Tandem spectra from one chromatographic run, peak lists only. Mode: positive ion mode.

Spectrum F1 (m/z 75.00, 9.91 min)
#m/z  norm. int.
53.0019  8.3
53.0359  2.6
55.0509  2.3
56.0487  4.3
57.0549  2.3
58.0600  2.4
59.0493  100.0
60.0441  7.5
60.0779  3.6
61.0388  13.4
69.0427  21.3
70.0634  9.5
72.0803  11.0

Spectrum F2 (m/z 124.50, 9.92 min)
#m/z  norm. int.
58.0657  50.0
59.0500  15.6
59.0722  15.8
65.0387  10.0
70.0647  8.2
72.0810  9.0
73.0632  9.9
77.0403  5.9
91.0553  6.9
106.0629  5.3
114.0704  5.8
118.0871  100.0
119.0916  7.3
121.0299  9.1

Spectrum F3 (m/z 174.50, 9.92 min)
#m/z  norm. int.
73.0644  42.2
91.0543  29.4
105.0706  32.0
118.0855  41.0
120.0843  29.6
130.0662  28.2
133.0658  32.6
135.0433  57.6
146.0598  64.1
149.0258  84.2
159.0691  29.6
160.0847  28.3
162.1130  100.0
164.1359  29.2

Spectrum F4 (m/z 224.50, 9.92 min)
#m/z  norm. int.
73.0652  41.7
93.0702  23.2
119.0517  22.9
131.1013  26.1
149.0239  80.1
159.0666  33.2
160.9906  20.7
165.0573  38.6
177.0531  26.4
188.0725  21.8
203.1454  26.8
205.1555  100.0
207.1622  28.0
220.1829  29.5

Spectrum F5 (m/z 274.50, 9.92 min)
#m/z  norm. int.
57.0676  4.2
85.0269  10.3
121.0267  4.1
149.0222  100.0
150.0253  12.3
199.1217  3.2
205.0835  8.2
212.1002  3.3
227.1175  12.2
239.1497  3.7
240.0868  6.6
241.0927  3.9
255.1113  37.5
257.1400  3.2

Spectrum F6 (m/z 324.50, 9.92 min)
#m/z  norm. int.
199.1208  4.0
210.0916  5.1
211.0909  4.1
212.0952  8.3
227.1156  21.2
239.0820  5.9
240.0885  9.6
241.0937  7.3
255.1116  100.0
256.1142  24.1
257.1238  8.3
283.1060  15.2
301.1180  74.6
302.1206  22.4

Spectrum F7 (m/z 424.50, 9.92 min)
#m/z  norm. int.
112.8944  13.8
301.1289  12.6
341.0135  14.1
345.0872  16.3
377.1169  22.1
393.0799  19.1
406.1736  13.0
409.0585  100.0
410.0670  19.1
410.2018  20.1
411.0557  17.9
415.2603  21.6
416.2307  17.6
417.2536  21.5

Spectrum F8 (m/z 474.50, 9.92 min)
#m/z  norm. int.
133.0860  31.3
221.0865  22.8
295.1089  23.6
341.0199  100.0
342.0197  27.4
369.1237  26.5
393.0890  48.2
429.0880  48.8
430.0865  27.0
431.0858  27.5
445.1208  92.5
446.1265  39.8
469.2808  34.3
470.2741  24.5

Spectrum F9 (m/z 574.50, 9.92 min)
#m/z  norm. int.
89.0581  51.9
133.0840  100.0
177.1118  51.6
393.0768  39.8
551.3265  60.4
551.6798  30.0
552.6414  29.4
557.0125  30.8
558.3149  29.6
560.3368  35.6
563.2556  31.5
565.2690  38.7
567.2848  60.3
569.2880  52.7

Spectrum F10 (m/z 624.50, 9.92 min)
#m/z  norm. int.
221.0827  32.7
355.0694  77.9
356.0705  28.1
587.2938  23.2
603.3549  33.3
609.3200  34.4
610.1832  100.0
611.1834  68.1
611.3152  30.7
612.1774  56.2
613.3220  41.0
617.4702  30.3
619.3822  57.9
620.3871  34.2

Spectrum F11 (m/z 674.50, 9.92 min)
#m/z  norm. int.
133.0854  23.4
355.1282  77.3
356.1281  21.3
655.3335  22.3
657.3490  100.0
658.3478  22.4
659.3574  20.8
662.4020  19.3
663.2850  15.3
663.4152  79.3
664.4136  46.6
665.4252  15.2
669.3286  28.1
671.3274  45.1

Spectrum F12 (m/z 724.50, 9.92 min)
#m/z  norm. int.
133.0860  11.3
371.1006  35.0
377.1110  16.3
393.0854  29.5
409.0572  13.2
701.3780  100.0
702.3749  35.5
703.3763  21.4
704.3792  13.6
707.4434  34.0
708.4440  20.8
709.2473  11.5
710.2599  11.2
715.3513  25.6

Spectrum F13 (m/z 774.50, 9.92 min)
#m/z  norm. int.
133.0861  39.2
752.4633  31.9
757.3783  39.4
759.3847  100.0
759.8832  42.2
760.4059  47.1
760.4678  85.0
760.9654  48.7
761.3920  65.3
761.4740  36.8
762.4105  31.1
763.4134  39.6
770.9291  53.5
771.4275  75.8

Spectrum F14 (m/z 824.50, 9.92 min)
#m/z  norm. int.
803.4058  67.9
803.9044  44.0
804.4781  100.0
804.9890  47.2
805.4172  31.7
805.4941  20.5
806.4354  16.8
807.4492  21.1
814.9528  39.2
815.4573  32.4
815.9480  32.9
817.4437  29.2
817.9330  23.9
821.2676  20.8

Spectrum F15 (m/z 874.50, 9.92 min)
#m/z  norm. int.
849.5187  69.5
850.4877  67.5
852.7578  73.2
853.5255  76.8
855.2955  89.8
858.9683  77.1
861.4614  71.6
865.3572  64.2
865.5532  69.9
869.4355  92.3
869.9487  97.9
870.4481  100.0
870.5339  70.3
871.0190  74.0

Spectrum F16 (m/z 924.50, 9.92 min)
#m/z  norm. int.
905.1678  53.9
905.3307  100.0
906.5045  53.8
908.2956  89.6
908.5532  55.3
908.8256  78.8
909.0437  53.9
909.3204  57.1
909.8065  58.5
912.5558  57.2
913.1900  54.0
914.2996  78.8
918.4871  68.3
922.7965  61.8

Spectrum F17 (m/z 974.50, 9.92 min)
#m/z  norm. int.
953.3322  92.7
956.5924  59.0
958.3242  57.3
959.3012  59.3
960.5920  55.0
961.4311  63.8
962.5776  76.0
964.6027  86.9
964.8519  100.0
966.5565  63.5
968.5870  85.2
970.2209  79.0
971.3608  66.0
972.3680  64.0

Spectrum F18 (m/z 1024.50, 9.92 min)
#m/z  norm. int.
1002.3646  63.0
1003.4028  62.5
1006.3222  67.7
1008.6096  78.3
1009.8802  67.8
1014.6417  100.0
1016.3488  100.0
1016.6095  84.0
1018.3650  65.8
1020.2858  68.7
1020.9216  79.4
1022.5206  71.4
1022.7996  63.2
1022.9114  60.7

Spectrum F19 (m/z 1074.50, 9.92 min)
#m/z  norm. int.
1054.3301  58.1
1054.5681  61.2
1054.8435  74.6
1055.0768  100.0
1055.3350  79.7
1055.5923  63.3
1059.5731  41.8
1065.0865  53.3
1065.3571  42.9
1065.5712  78.9
1066.5684  53.3
1069.3159  43.0
1069.5690  41.1
1071.3253  42.2

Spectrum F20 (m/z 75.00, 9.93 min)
#m/z  norm. int.
50.0168  4.6
53.0021  9.1
53.0396  5.5
55.0559  4.0
57.0347  5.7
58.8763  8.7
59.0507  100.0
60.0436  8.1
60.0811  13.0
61.0420  5.5
67.0535  4.4
69.0444  17.1
70.0629  5.4
72.0799  6.0

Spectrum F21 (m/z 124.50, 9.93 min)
#m/z  norm. int.
56.0498  10.1
58.0645  77.2
59.0488  21.6
59.0705  20.2
65.0381  24.4
70.0645  18.5
72.0799  20.5
73.0638  20.7
84.0447  9.1
91.0532  14.4
106.0642  10.6
114.0909  9.1
118.0847  100.0
121.0270  10.3

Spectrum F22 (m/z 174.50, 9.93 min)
#m/z  norm. int.
107.0525  20.9
119.0864  23.7
120.0811  18.2
130.0631  19.8
135.0443  60.6
135.1033  26.0
149.0226  50.4
155.1056  17.9
157.0931  33.4
162.1132  100.0
163.0405  36.9
163.1236  27.7
170.0964  17.9
171.0996  17.9

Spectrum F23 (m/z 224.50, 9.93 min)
#m/z  norm. int.
73.0636  37.8
93.0691  25.1
121.0638  26.4
129.0678  30.3
149.0235  95.0
159.0644  41.8
165.0562  41.9
177.0546  28.4
205.1590  100.0
207.1609  49.1
208.1239  30.7
217.1048  42.1
219.1695  29.1
220.1844  28.8

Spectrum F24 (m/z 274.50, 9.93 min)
#m/z  norm. int.
85.0265  12.2
121.0273  4.4
149.0227  100.0
150.0257  12.1
205.0834  9.9
212.0949  3.7
227.0800  3.4
227.1195  15.2
240.0890  6.4
241.0979  4.3
254.1054  3.3
255.1134  33.9
258.1059  3.7
271.1596  3.6

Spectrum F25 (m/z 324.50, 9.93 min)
#m/z  norm. int.
199.1222  4.6
210.0903  5.5
211.0897  4.7
212.0995  6.4
227.1163  18.2
240.0886  10.1
241.0948  6.3
255.1117  100.0
256.1136  18.4
257.1237  7.8
268.0846  3.6
283.1049  13.6
301.1174  67.6
302.1176  19.4

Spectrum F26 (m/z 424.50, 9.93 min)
#m/z  norm. int.
112.8961  21.2
149.0237  22.5
273.1233  26.8
295.1022  22.2
305.1574  20.6
351.1511  20.7
377.1156  22.9
393.0855  46.1
399.2555  21.4
405.1493  25.9
409.0579  100.0
409.1875  22.4
410.0634  35.8
413.2556  24.1

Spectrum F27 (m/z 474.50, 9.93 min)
#m/z  norm. int.
133.0864  27.1
147.0654  30.3
341.0180  100.0
369.1257  29.6
393.0836  39.4
409.0522  29.6
429.0921  63.0
430.0971  30.5
445.1224  92.3
446.1229  42.9
453.1533  49.0
455.1976  27.9
469.2780  69.7
470.2677  29.5

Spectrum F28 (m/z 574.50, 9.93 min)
#m/z  norm. int.
89.0574  48.0
133.0847  100.0
177.1116  44.4
545.6617  39.0
545.9996  33.4
551.3297  41.4
551.6667  41.9
557.0115  31.5
557.3491  42.2
559.4763  28.6
560.3253  32.7
566.3438  26.6
567.2794  33.5
569.2984  41.5

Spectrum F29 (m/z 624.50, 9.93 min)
#m/z  norm. int.
133.0842  20.1
221.0812  19.7
301.1146  18.8
355.0681  59.7
603.3560  23.0
604.3580  23.4
608.3723  33.5
610.1860  100.0
611.1782  43.6
612.1799  46.1
613.3038  18.4
617.4727  19.1
619.3951  28.0
620.3892  35.1

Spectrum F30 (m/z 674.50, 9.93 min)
#m/z  norm. int.
133.0854  34.9
301.0380  24.6
355.1262  74.0
393.0827  25.1
429.0888  27.2
647.3829  29.4
652.4086  23.4
654.3137  23.4
655.3314  76.0
657.3453  96.5
658.3683  37.0
663.4138  100.0
664.4109  71.7
671.3359  58.6

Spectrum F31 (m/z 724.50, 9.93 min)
#m/z  norm. int.
133.0830  12.5
371.1017  23.8
377.1071  17.2
393.0801  28.1
409.0583  10.0
701.3723  100.0
702.3756  46.8
703.3668  19.3
707.4351  26.2
708.4406  19.3
709.2631  13.9
715.3373  27.0
716.3480  11.1
717.3688  13.8

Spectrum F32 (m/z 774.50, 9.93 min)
#m/z  norm. int.
409.0562  35.0
752.4530  38.5
759.2366  45.9
759.3779  100.0
760.4630  80.9
760.9814  44.1
761.4196  70.1
762.4442  33.4
768.4767  35.2
769.3295  28.9
770.4261  28.9
770.9319  42.6
771.4304  64.4
772.4142  29.0

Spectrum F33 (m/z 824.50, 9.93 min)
#m/z  norm. int.
796.4647  19.0
803.4142  76.2
803.9062  34.3
804.4427  100.0
805.0018  37.5
805.4084  44.4
806.4511  32.2
814.9630  48.2
815.4659  46.9
816.4800  21.9
817.4376  34.6
818.4642  39.9
819.0090  17.9
820.4497  17.6

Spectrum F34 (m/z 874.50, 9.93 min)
#m/z  norm. int.
850.4561  55.8
852.2715  54.6
852.4767  68.9
854.7850  49.5
858.9878  65.5
859.4789  45.8
859.9877  51.1
860.4613  48.5
861.4514  69.4
862.4590  53.7
869.4537  63.1
869.5220  47.3
869.9446  100.0
871.0260  46.1

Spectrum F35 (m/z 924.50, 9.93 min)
#m/z  norm. int.
894.3004  49.2
905.3300  98.1
906.2807  59.0
908.3331  76.3
908.8151  49.9
909.0693  53.0
909.3303  48.4
910.5585  88.8
912.5742  50.0
913.0233  46.7
913.9996  91.0
914.4814  100.0
916.3129  61.0
918.3152  53.3

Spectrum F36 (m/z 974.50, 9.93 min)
#m/z  norm. int.
936.3461  67.0
949.5698  53.3
953.8113  56.5
957.5965  58.2
959.3580  45.8
960.1030  64.6
960.5872  48.9
960.8526  60.1
961.5443  66.5
963.5732  60.1
964.3494  47.3
964.5883  100.0
971.8522  45.8
972.5710  47.7

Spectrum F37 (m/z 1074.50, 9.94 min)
#m/z  norm. int.
1054.3190  60.6
1054.5774  55.3
1054.8296  84.0
1055.0863  67.0
1055.3354  100.0
1055.5891  72.3
1055.8334  56.3
1060.3279  48.0
1064.5775  44.9
1065.3046  68.3
1065.5602  42.7
1066.5389  69.5
1070.1019  80.4
1070.2794  48.1

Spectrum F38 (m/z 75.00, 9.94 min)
#m/z  norm. int.
51.0208  2.4
53.0024  8.3
53.0384  5.8
55.0533  4.6
57.0335  2.1
57.0586  6.4
58.0256  2.2
59.0499  100.0
60.0449  5.5
61.0335  8.8
63.9972  3.4
69.0443  17.3
70.0641  4.7
72.0787  8.4

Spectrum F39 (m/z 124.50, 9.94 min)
#m/z  norm. int.
55.0550  7.2
58.0656  69.0
59.0505  25.0
59.0726  28.6
65.0395  14.0
73.0660  11.7
77.0397  9.2
79.0553  12.7
81.0711  7.0
91.0543  9.2
108.0848  8.1
118.0880  100.0
119.0876  6.6
121.0300  11.6

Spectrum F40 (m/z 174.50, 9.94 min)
#m/z  norm. int.
59.0487  33.0
81.0687  30.0
93.0650  32.7
119.0465  27.8
133.0653  36.8
135.0411  83.6
145.0743  27.8
146.0587  38.6
149.0209  65.6
157.0903  29.6
162.1116  100.0
163.0402  37.5
163.1253  36.0
170.0971  33.3

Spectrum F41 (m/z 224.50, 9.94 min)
#m/z  norm. int.
73.0642  37.7
77.0383  22.6
91.0546  34.9
93.0680  30.2
121.0644  29.5
129.0663  20.6
149.0237  100.0
159.0669  29.2
160.0786  19.6
165.0563  26.0
203.1435  26.3
204.1351  19.9
205.1593  97.9
220.1818  23.6

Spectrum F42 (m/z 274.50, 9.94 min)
#m/z  norm. int.
85.0275  16.0
121.0252  5.1
149.0224  100.0
150.0250  13.2
199.1226  3.8
201.0505  3.9
205.0872  9.3
210.0906  3.4
211.0854  3.4
225.1038  3.4
227.1235  10.6
240.0866  4.4
241.0983  3.2
255.1106  22.2

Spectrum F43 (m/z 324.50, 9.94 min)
#m/z  norm. int.
199.1239  4.5
210.0933  5.4
212.0973  7.8
227.0853  6.4
227.1189  15.2
240.0898  11.7
241.0973  8.9
255.1154  100.0
256.1176  23.8
257.1282  6.8
283.1098  15.1
284.1120  4.4
301.1210  71.2
302.1236  22.9

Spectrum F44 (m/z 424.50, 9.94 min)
#m/z  norm. int.
112.8963  28.4
133.0885  20.3
207.0367  23.4
273.1249  33.2
295.1010  25.5
305.1550  54.7
341.0151  23.7
377.1161  33.5
407.1601  20.2
409.0592  100.0
409.1970  34.9
410.0670  24.5
411.1901  32.3
414.2081  22.5

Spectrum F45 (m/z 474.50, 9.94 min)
#m/z  norm. int.
89.0579  25.6
133.0836  35.5
207.0312  40.6
221.0842  26.3
341.0215  100.0
342.0213  30.7
429.0853  50.2
430.0829  29.3
445.1178  66.3
453.1502  29.6
458.2821  29.1
465.2280  28.8
469.2660  54.3
470.2655  33.7

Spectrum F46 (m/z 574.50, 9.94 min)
#m/z  norm. int.
89.0589  72.6
133.0857  100.0
177.1123  61.0
541.2747  33.8
545.6635  37.0
545.9927  40.0
551.3298  79.5
551.6721  38.9
560.3357  41.7
564.3552  42.4
565.2479  33.2
566.3417  47.9
567.2670  46.9
569.2889  50.7

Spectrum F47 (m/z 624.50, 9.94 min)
#m/z  norm. int.
221.0829  26.5
355.0750  65.5
356.0717  25.5
357.0711  25.2
603.3652  24.1
606.3478  27.6
609.3566  27.8
610.1883  100.0
611.1860  64.1
612.1855  40.6
613.1923  49.3
613.3159  38.1
619.4017  24.0
620.3890  35.2

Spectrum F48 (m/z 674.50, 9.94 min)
#m/z  norm. int.
177.1101  22.6
355.0717  24.0
355.1287  90.6
429.0903  31.5
655.3511  34.3
657.3495  100.0
658.3456  28.4
661.2461  25.0
662.3932  34.9
663.4203  84.7
664.4130  49.7
667.4148  24.5
671.3237  49.4
672.3846  26.7

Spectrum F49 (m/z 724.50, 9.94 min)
#m/z  norm. int.
133.0843  13.7
371.1000  35.3
377.1060  16.7
393.0815  26.0
409.0534  14.7
701.3727  100.0
702.3769  45.8
703.3676  22.5
707.4351  27.5
708.4370  17.9
713.3390  19.4
715.3531  27.0
716.3683  17.5
717.3631  29.2

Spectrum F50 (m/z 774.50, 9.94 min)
#m/z  norm. int.
751.4040  51.4
752.2425  63.1
752.4451  91.8
757.3469  53.0
758.2172  69.9
759.2054  58.2
759.3726  100.0
760.4558  92.3
760.9659  51.9
761.3846  81.8
762.4166  50.7
765.4167  55.7
770.9199  78.4
771.4337  74.5

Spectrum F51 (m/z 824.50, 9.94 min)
#m/z  norm. int.
803.3970  77.3
803.9072  42.1
804.4551  100.0
804.9863  35.3
805.4192  46.7
806.4433  38.5
807.4460  20.9
814.9545  31.1
815.4562  39.7
815.9464  19.2
816.4820  23.5
817.4319  29.9
817.9365  29.5
824.5023  19.2

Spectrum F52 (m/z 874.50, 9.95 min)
#m/z  norm. int.
850.9960  50.0
852.2683  54.1
852.4773  47.8
854.0378  41.6
856.0014  39.4
859.4914  57.8
860.2820  39.7
866.4805  36.5
868.2062  44.8
868.4409  38.6
869.4377  100.0
869.9454  37.7
870.4570  66.8
871.0355  47.3

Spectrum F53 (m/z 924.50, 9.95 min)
#m/z  norm. int.
895.5159  53.6
899.5612  55.3
903.5220  70.3
904.8242  73.5
905.3297  70.5
908.5641  52.5
909.0633  59.1
909.3038  100.0
909.5507  55.5
913.4766  88.6
914.0229  52.7
914.9813  55.7
919.5662  75.8
922.0267  69.4

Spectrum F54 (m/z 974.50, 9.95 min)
#m/z  norm. int.
958.3369  70.5
960.3632  73.0
960.5820  94.9
960.8457  77.6
962.5864  62.1
964.0936  59.6
964.3616  73.4
964.6009  60.1
964.8409  100.0
965.3137  81.8
967.3470  62.2
967.6035  75.2
968.8766  70.7
969.5958  68.8

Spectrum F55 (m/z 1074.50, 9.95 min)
#m/z  norm. int.
1050.8274  54.4
1054.0618  42.9
1054.5747  62.1
1054.8297  74.8
1055.0795  100.0
1055.3348  82.2
1055.5780  52.7
1055.8282  52.6
1060.0503  43.3
1061.0862  50.6
1064.5720  43.3
1065.0840  46.5
1065.8318  43.2
1070.0662  47.6

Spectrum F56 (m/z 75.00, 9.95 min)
#m/z  norm. int.
53.0018  10.3
53.0372  6.9
56.0479  8.1
59.0494  100.0
60.0512  6.9
60.0780  4.9
61.0287  17.4
69.0427  18.5
70.0636  8.0
72.0807  3.9

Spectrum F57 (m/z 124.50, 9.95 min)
#m/z  norm. int.
55.0546  10.6
56.0506  9.5
58.0652  100.0
59.0499  30.5
59.0723  40.0
65.0387  24.8
70.0653  17.7
72.0809  11.0
73.0669  13.0
77.0383  21.7
91.0541  16.5
93.0700  9.7
118.0871  92.9
121.0309  15.4

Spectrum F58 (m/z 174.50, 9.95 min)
#m/z  norm. int.
91.0535  26.3
107.0472  27.8
118.0842  25.9
120.0812  27.5
130.0656  30.0
133.0625  45.9
135.0425  70.9
149.0212  72.8
150.0270  33.7
162.1125  100.0
163.0393  36.9
163.1185  26.5
170.0937  28.0
172.1115  32.1

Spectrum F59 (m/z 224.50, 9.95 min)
#m/z  norm. int.
79.0521  21.5
140.9998  21.2
149.0228  100.0
159.0633  42.6
160.9931  23.9
165.0531  38.3
205.1567  55.7
206.1626  33.3
207.1612  31.3
217.1062  25.6
218.2095  25.8
219.1707  23.6
220.1827  28.7
222.1124  21.6

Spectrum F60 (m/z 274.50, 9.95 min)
#m/z  norm. int.
85.0284  11.9
121.0282  5.0
149.0232  100.0
150.0262  9.5
161.0949  4.3
199.1218  3.6
205.0890  8.2
225.1022  4.4
227.0818  3.6
227.1229  9.6
228.1313  3.4
240.0874  4.8
255.1140  26.7
258.1148  3.7

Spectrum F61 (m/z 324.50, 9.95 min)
#m/z  norm. int.
210.0908  6.2
212.0975  9.5
227.0857  7.3
227.1161  19.9
240.0897  12.0
241.0970  10.3
242.1033  5.6
255.1128  100.0
256.1141  28.1
257.1237  6.6
283.1064  17.1
301.1178  85.5
302.1199  23.7
303.1237  4.8

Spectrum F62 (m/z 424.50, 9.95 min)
#m/z  norm. int.
112.8945  25.4
133.0815  46.4
273.1239  43.2
295.0962  27.0
305.1564  60.4
377.1089  25.0
393.0840  46.4
400.2618  30.6
403.1498  28.8
409.0625  100.0
409.1893  59.8
413.1043  41.6
413.2310  33.9
416.2175  25.5

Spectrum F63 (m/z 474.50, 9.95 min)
#m/z  norm. int.
147.0649  27.1
341.0160  43.8
342.0187  26.2
429.0893  38.9
445.1198  100.0
446.1237  54.1
447.1151  37.1
453.1500  24.9
453.2089  29.4
458.2857  25.5
460.1740  23.3
463.1422  22.9
465.2297  30.6
469.2767  24.0

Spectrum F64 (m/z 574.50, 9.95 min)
#m/z  norm. int.
89.0605  54.0
133.0860  100.0
177.1113  69.2
327.2026  37.3
415.2514  44.4
545.6614  46.6
551.3342  57.2
551.6730  39.9
560.3400  44.6
564.3634  41.3
566.0125  40.5
567.2955  35.1
568.2927  35.3
569.2997  78.3

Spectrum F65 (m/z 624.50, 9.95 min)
#m/z  norm. int.
221.0821  20.4
355.0670  44.8
356.0723  19.4
603.3550  28.2
608.3765  21.4
610.1786  100.0
611.1891  46.6
611.3066  28.1
612.1876  28.0
613.3323  21.2
617.4677  22.0
619.3815  28.4
619.4882  20.5
620.3842  30.0

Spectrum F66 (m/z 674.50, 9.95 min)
#m/z  norm. int.
133.0865  27.2
355.1310  87.4
429.0881  29.8
655.2773  22.8
655.3309  26.8
657.3442  98.0
658.3517  31.6
661.3816  22.2
663.4179  100.0
664.4179  69.9
665.4236  24.3
669.3245  34.6
671.3237  46.1
672.3691  31.2

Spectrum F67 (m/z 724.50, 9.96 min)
#m/z  norm. int.
133.0850  12.1
371.1006  26.1
377.1049  23.9
393.0797  26.9
701.3778  100.0
702.3720  26.7
703.3702  20.4
707.4348  41.9
708.4422  31.8
709.2452  16.7
713.3342  10.6
714.3150  11.9
715.3533  35.9
717.3713  20.6

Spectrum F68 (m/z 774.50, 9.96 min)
#m/z  norm. int.
750.4124  30.9
751.9386  38.8
752.4679  32.6
758.2166  47.6
759.2283  39.0
759.3713  100.0
760.3969  36.0
760.4642  43.1
760.9615  42.9
761.3961  84.4
763.4407  30.5
770.9343  49.7
771.3390  35.4
771.4324  30.6

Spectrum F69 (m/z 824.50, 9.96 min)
#m/z  norm. int.
801.3999  44.7
803.4046  74.2
803.9097  67.8
804.4762  100.0
804.9926  44.9
805.4241  53.5
806.4346  74.7
812.3177  41.0
814.9499  61.6
815.4656  81.5
815.9573  70.5
816.4635  41.2
817.4349  60.4
818.4839  47.6

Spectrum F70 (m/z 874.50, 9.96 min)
#m/z  norm. int.
577.5054  31.5
851.8223  27.4
852.0540  28.3
856.5192  33.5
857.9950  33.5
858.9841  47.1
859.4810  60.1
866.2978  27.7
868.5112  31.9
869.4589  100.0
869.9506  87.6
870.4554  51.7
870.5308  29.3
872.5352  29.3

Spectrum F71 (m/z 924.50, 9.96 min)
#m/z  norm. int.
902.3344  55.7
903.0336  51.6
904.8121  49.8
908.3041  100.0
908.5637  93.9
909.5718  59.3
910.2479  50.2
912.0522  56.3
912.3599  59.4
912.5561  45.3
913.4753  50.1
914.4645  48.6
915.2926  47.1
920.4603  55.3

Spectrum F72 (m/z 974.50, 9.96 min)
#m/z  norm. int.
956.5908  68.4
958.5831  66.1
960.0859  65.9
960.5995  85.2
960.8280  83.1
961.5447  90.3
963.5016  66.2
963.8447  78.5
964.3524  88.0
964.8492  100.0
965.3487  68.5
966.3964  70.8
970.3598  68.5
971.5775  66.3

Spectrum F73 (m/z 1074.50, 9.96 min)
#m/z  norm. int.
1054.0823  46.6
1054.3085  49.2
1054.5706  96.0
1054.8203  98.8
1055.0770  88.4
1055.3302  100.0
1055.5765  98.7
1055.8230  42.9
1059.8217  48.0
1060.0718  50.6
1064.3131  57.4
1064.5375  52.1
1064.8163  52.1
1065.3485  41.7

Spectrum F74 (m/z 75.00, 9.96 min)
#m/z  norm. int.
53.0006  5.1
53.0374  7.1
54.0044  3.9
56.0497  5.3
59.0505  100.0
60.0496  13.0
60.0799  6.3
61.0365  13.9
69.0434  27.1
72.0778  6.4

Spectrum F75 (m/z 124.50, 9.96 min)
#m/z  norm. int.
58.0647  58.4
59.0477  21.5
59.0701  19.6
65.0376  16.0
70.0645  7.4
72.0790  17.0
73.0637  12.0
91.0542  8.4
93.0539  8.3
114.0905  7.0
118.0849  100.0
119.0832  9.6
121.0292  9.1
122.0946  7.8

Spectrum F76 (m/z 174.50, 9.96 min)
#m/z  norm. int.
55.0534  26.8
70.0646  31.7
91.0527  25.4
133.0595  45.2
135.0444  52.3
135.1078  27.2
146.0581  44.5
148.0684  29.5
149.0219  96.1
151.1046  24.7
152.0677  25.1
162.1105  100.0
163.0377  69.7
171.1056  24.8

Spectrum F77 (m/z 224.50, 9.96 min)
#m/z  norm. int.
73.0640  31.6
93.0702  18.5
121.0646  25.5
145.1030  20.7
149.0241  95.3
159.0658  31.0
165.0545  38.8
173.0831  16.1
203.1461  19.9
205.1609  68.2
207.1609  27.7
218.2106  100.0
219.1794  23.9
220.1798  15.6

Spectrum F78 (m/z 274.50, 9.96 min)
#m/z  norm. int.
57.0694  3.4
85.0287  15.4
121.0280  6.0
149.0239  100.0
150.0263  11.9
160.9910  2.6
165.0592  2.5
199.1243  2.8
201.0449  3.8
205.0876  6.2
227.1200  14.7
239.1502  2.6
255.1143  23.6
261.0739  2.5

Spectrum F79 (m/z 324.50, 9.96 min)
#m/z  norm. int.
191.0820  5.8
210.0911  6.2
212.0992  8.8
213.1014  5.9
227.1177  22.6
240.0902  8.5
241.0976  10.1
242.1059  5.1
255.1141  100.0
256.1176  28.0
257.1255  7.4
283.1089  14.1
301.1204  71.3
302.1251  23.6

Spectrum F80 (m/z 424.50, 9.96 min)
#m/z  norm. int.
133.0825  60.1
149.0197  34.2
185.1164  35.4
273.1224  41.9
305.1487  85.4
377.1028  51.8
393.0761  38.7
403.2144  41.6
407.1745  36.5
409.0550  100.0
409.1953  39.5
411.1354  36.9
411.1678  32.9
412.2695  56.6

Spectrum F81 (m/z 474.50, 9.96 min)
#m/z  norm. int.
133.0848  23.3
147.0659  29.9
207.0347  23.1
341.0138  100.0
342.0172  29.9
429.0973  65.2
430.0934  28.9
431.0862  22.9
445.1241  70.6
446.1254  35.0
453.2065  35.8
458.2923  29.9
463.2321  30.0
469.2690  29.7

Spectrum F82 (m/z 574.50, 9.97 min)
#m/z  norm. int.
89.0589  55.0
133.0855  100.0
177.1117  39.7
347.2211  28.6
503.3022  24.9
541.2708  23.0
551.3373  41.3
557.0121  32.3
557.3531  29.6
560.3332  37.7
564.3365  24.0
566.0169  23.5
566.3430  29.8
567.2735  29.4

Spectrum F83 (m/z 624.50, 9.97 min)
#m/z  norm. int.
133.0855  20.1
221.0839  25.0
355.0684  54.8
356.0716  24.9
603.3515  38.7
609.3242  19.3
610.1731  100.0
611.1811  76.9
611.3170  38.6
612.1879  55.3
613.1857  31.3
619.3945  24.6
619.4823  29.3
620.3859  30.1

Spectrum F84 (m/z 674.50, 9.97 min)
#m/z  norm. int.
133.0847  30.3
221.0824  25.1
355.1283  86.9
429.0883  24.2
651.2859  23.4
651.3931  25.4
655.3364  36.8
656.3173  24.2
657.3312  96.8
663.4112  100.0
664.4170  43.7
668.2599  26.8
669.3166  40.4
671.3440  47.0

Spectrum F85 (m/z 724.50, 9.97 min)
#m/z  norm. int.
133.0853  16.8
371.0997  27.6
377.1063  18.2
393.0837  28.1
409.0566  17.3
701.3682  100.0
702.3718  40.8
703.3774  18.4
705.3975  15.8
707.4434  51.8
708.4406  28.3
709.2390  15.0
715.3547  25.9
716.3521  15.4

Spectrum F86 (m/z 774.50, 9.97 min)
#m/z  norm. int.
752.4602  69.3
755.2919  42.0
757.3784  69.5
758.2278  64.4
759.2109  45.2
759.3779  100.0
760.2281  67.2
760.3877  82.3
760.4692  82.2
760.9550  45.1
761.2439  52.1
761.4083  95.4
770.9402  63.4
771.4276  62.0

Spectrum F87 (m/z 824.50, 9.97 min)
#m/z  norm. int.
800.7351  29.0
801.3913  44.5
803.4057  100.0
803.9104  50.4
804.4073  54.4
804.4932  58.4
804.9998  47.8
805.4153  36.2
806.4305  63.4
812.5032  28.4
814.9661  60.4
815.4664  58.0
815.9643  31.3
817.4435  44.8

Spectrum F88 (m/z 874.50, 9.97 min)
#m/z  norm. int.
853.0287  36.5
853.5106  40.8
858.9857  93.8
859.4963  98.5
860.3049  61.5
860.4982  73.4
860.9689  49.5
861.4402  61.5
861.9674  41.0
865.7153  45.5
868.7040  44.5
869.4466  100.0
869.9562  74.0
870.4600  81.6

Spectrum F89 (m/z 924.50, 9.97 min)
#m/z  norm. int.
903.3000  100.0
904.0219  59.1
904.5428  71.8
905.5582  57.5
906.0539  59.3
906.8259  69.9
908.8109  65.8
910.7368  68.4
910.8167  70.4
912.2953  59.8
913.4680  57.7
913.9774  63.8
915.0642  72.6
920.5891  64.3

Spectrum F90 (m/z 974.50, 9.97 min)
#m/z  norm. int.
954.1006  67.1
954.3354  91.7
958.1177  58.5
958.4898  100.0
960.6160  64.8
962.3799  79.4
964.3602  65.1
964.5995  82.0
964.8559  69.2
966.2566  71.3
967.3427  77.8
967.8278  71.1
968.3834  73.6
971.2886  58.6

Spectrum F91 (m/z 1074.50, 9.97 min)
#m/z  norm. int.
1054.5748  43.3
1054.8291  62.5
1055.0786  100.0
1055.3351  66.5
1055.5894  82.6
1055.8330  66.5
1060.5757  46.2
1060.8384  34.4
1064.3101  38.4
1064.5793  32.2
1064.8198  34.3
1065.8409  53.5
1070.5647  44.4
1070.8351  40.5

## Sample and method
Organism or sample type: Homo sapiens
Mass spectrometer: TripleTOF 5600+
Study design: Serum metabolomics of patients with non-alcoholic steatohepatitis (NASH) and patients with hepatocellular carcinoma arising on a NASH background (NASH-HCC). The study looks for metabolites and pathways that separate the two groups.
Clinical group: NASH with hepatocellular carcinoma
Method: SWATH positive mode
Material: serum
Dataset: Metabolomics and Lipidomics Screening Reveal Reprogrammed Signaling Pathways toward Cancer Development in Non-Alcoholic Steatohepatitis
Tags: NASH, HCC, Cancer, Metabolomics
